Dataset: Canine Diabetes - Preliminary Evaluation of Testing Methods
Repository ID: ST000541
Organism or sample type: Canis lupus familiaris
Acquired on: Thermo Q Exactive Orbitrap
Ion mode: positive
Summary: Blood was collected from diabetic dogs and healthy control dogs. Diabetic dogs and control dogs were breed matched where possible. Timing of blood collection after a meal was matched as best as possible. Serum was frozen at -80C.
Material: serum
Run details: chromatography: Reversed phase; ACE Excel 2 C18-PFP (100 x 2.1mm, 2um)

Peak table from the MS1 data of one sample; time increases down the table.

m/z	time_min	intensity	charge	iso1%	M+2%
356.351	15.28	2.7e5	1	22	-
89.507	15.30	7.5e5	-	-	-
89.008	15.30	5.4e5	-	-	-
85.076	15.31	4.6e5	-	-	-
89.507	15.32	8.5e5	-	-	-
81.520	15.32	3.4e5	-	-	-
85.076	15.33	7.6e5	-	-	-
113.070	15.33	1.9e5	-	-	-
89.008	15.34	5.5e5	-	-	-
70.991	15.34	1.9e5	-	-	-
85.076	15.35	3.1e5	-	-	-
356.351	15.37	2.1e5	1	33	-
70.991	15.38	1.9e5	-	-	-
85.076	15.39	1.1e6	-	-	-
113.070	15.39	3.3e5	-	-	-
103.086	15.39	2.4e5	-	-	-
89.008	15.40	5.1e5	-	-	-
85.076	15.41	8.4e5	-	-	-
113.070	15.41	3.6e5	-	-	-
140.082	15.41	2.0e5	-	-	-
350.326	15.42	1.8e5	1	21	-
831.571	15.42	1.7e5	-	-	-
111.053	15.43	2.5e5	-	-	-
85.076	15.44	3.2e5	-	-	-
89.008	15.45	5.2e5	-	-	-
92.503	15.45	3.3e5	-	-	-
113.070	15.45	2.8e5	-	-	-
140.082	15.45	1.9e5	-	-	-
89.507	15.46	7.9e5	-	-	-
91.008	15.46	3.8e5	-	-	-
81.520	15.46	3.0e5	-	-	-
279.231	15.46	9.2e5	1	23	-
335.150	15.47	7.2e5	1	22	41
85.076	15.47	4.6e5	-	-	-
89.507	15.47	6.8e5	-	-	-
279.158	15.47	2.0e5	-	-	-
149.023	15.47	1.8e5	-	-	-
89.008	15.48	5.2e5	-	-	-
91.008	15.48	4.0e5	-	-	-
128.118	15.48	1.8e5	-	-	-
407.278	15.48	1.7e5	1	22	-
429.260	15.48	2.1e5	1	25	-
81.520	15.49	3.2e5	-	-	-
85.076	15.49	6.7e5	-	-	-
74.060	15.49	3.2e5	-	-	-
830.568	15.50	3.2e5	-	-	-
89.507	15.52	7.3e5	-	-	-
110.990	15.52	3.3e5	-	-	-
85.076	15.53	6.5e5	-	-	-
70.991	15.53	2.0e5	-	-	-
89.507	15.54	7.5e5	-	-	-
113.070	15.54	6.2e5	-	-	-
89.008	15.54	5.1e5	-	-	-
140.082	15.54	2.8e5	-	-	-
122.071	15.54	2.4e5	-	-	-
128.082	15.54	2.1e5	-	-	-
85.076	15.56	4.8e5	-	-	-
70.991	15.56	1.9e5	-	-	-
91.008	15.57	3.7e5	-	-	-
85.076	15.57	8.2e5	-	-	-
103.086	15.57	2.5e5	-	-	-
113.070	15.57	1.7e5	-	-	-
89.507	15.58	7.0e5	-	-	-
89.008	15.58	4.4e5	-	-	-
89.507	15.60	7.9e5	-	-	-
89.008	15.60	4.9e5	-	-	-
91.008	15.60	3.5e5	-	-	-
89.507	15.63	6.8e5	-	-	-
85.076	15.63	3.9e5	-	-	-
110.988	15.63	2.7e5	-	-	-
89.008	15.64	4.8e5	-	-	-
89.507	15.64	7.1e5	-	-	-
91.008	15.65	3.9e5	-	-	-
92.503	15.65	3.3e5	-	-	-
70.991	15.65	2.3e5	-	-	-
111.053	15.65	2.6e5	-	-	-
89.507	15.66	6.5e5	-	-	-
85.076	15.66	6.7e5	-	-	-
81.520	15.66	3.3e5	-	-	-
519.138	15.67	3.0e5	1	55	40
559.130	15.67	6.1e5	1	51	33
371.100	15.67	5.4e5	1	34	17
89.507	15.68	7.3e5	-	-	-
89.008	15.68	4.5e5	-	-	-
110.990	15.68	3.3e5	-	-	-
89.008	15.69	4.6e5	-	-	-
113.070	15.69	3.2e5	-	-	-
92.503	15.69	3.1e5	-	-	-
70.991	15.69	2.1e5	-	-	-
140.082	15.69	1.8e5	-	-	-
128.118	15.70	3.6e5	-	-	-
126.103	15.70	2.6e5	-	-	-
85.076	15.71	9.8e5	1	5	-
103.086	15.71	2.2e5	-	-	-
452.239	15.72	3.7e5	-	-	-
110.989	15.74	3.4e5	-	-	-
81.520	15.75	3.2e5	-	-	-
89.008	15.75	5.0e5	-	-	-
70.991	15.76	1.7e5	-	-	-
81.045	15.77	2.6e5	-	-	-
